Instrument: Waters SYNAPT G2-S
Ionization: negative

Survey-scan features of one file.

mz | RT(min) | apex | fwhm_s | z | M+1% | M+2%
1115.510 | 6.54 | 5.9e3 | 4 | 1 | 57 | 41
530.278 | 6.54 | 4.9e3 | 6 | 1 | 30 | -
1183.499 | 6.54 | 3.8e3 | 4 | 1 | 59 | 37
498.289 | 6.59 | 1.5e5 | 5 | 1 | 23 | 7
566.276 | 6.59 | 1.5e4 | 5 | 1 | 29 | -
253.050 | 6.66 | 5.5e3 | 4 | 1 | 21 | -
316.948 | 6.69 | 3.0e3 | 17 | - | - | -
174.956 | 6.71 | 6.0e3 | 22 | 1 | 5 | -
248.960 | 6.71 | 4.1e3 | 17 | - | - | -
367.212 | 6.71 | 3.2e3 | 5 | - | - | -
112.986 | 6.72 | 5.7e3 | 17 | - | - | -
496.273 | 6.74 | 3.6e4 | 4 | 1 | 29 | -
494.257 | 6.74 | 5.6e3 | 6 | 1 | 30 | -
564.260 | 6.74 | 5.0e3 | 4 | 1 | 28 | -
512.268 | 6.76 | 6.4e4 | 8 | 1 | 24 | -
544.294 | 6.78 | 7.7e4 | 5 | 1 | 24 | -
612.282 | 6.78 | 8.6e3 | 5 | - | - | -
580.255 | 6.78 | 7.5e3 | 7 | 1 | 35 | -
257.082 | 6.78 | 3.6e3 | 5 | - | - | -
498.289 | 6.82 | 1.2e6 | 5 | 1 | 26 | 6
566.276 | 6.82 | 8.6e4 | 5 | 1 | 25 | -
702.250 | 6.82 | 7.0e3 | 4 | - | - | -
650.257 | 6.84 | 2.1e4 | 4 | 1 | 27 | 8
1036.562 | 6.84 | 1.5e4 | 4 | 1 | 41 | -
584.272 | 6.84 | 1.1e4 | 4 | - | - | -
718.245 | 6.84 | 6.8e3 | 4 | - | - | -
559.293 | 6.84 | 3.8e3 | 5 | 1 | 32 | -
598.237 | 6.84 | 3.4e3 | 6 | 1 | 22 | 9
1013.578 | 6.84 | 2.9e3 | 3 | - | - | -
496.273 | 6.86 | 4.2e4 | 4 | 1 | 27 | -
484.273 | 6.86 | 1.6e4 | 4 | 1 | 27 | -
515.247 | 6.86 | 9.8e3 | 4 | - | - | -
514.284 | 6.87 | 2.6e7 | 4 | 1 | 25 | 6
1051.554 | 6.87 | 3.9e5 | 4 | 1 | 54 | 21
1029.573 | 6.87 | 2.7e5 | 4 | 1 | 55 | 22
515.441 | 6.87 | 2.1e4 | 6 | - | - | -
515.136 | 6.87 | 2.0e4 | 4 | 3 | 48 | -
516.232 | 6.87 | 6.3e3 | 4 | - | - | -
514.669 | 6.87 | 5.3e3 | 4 | - | - | -
514.900 | 6.87 | 4.4e3 | 4 | - | - | -
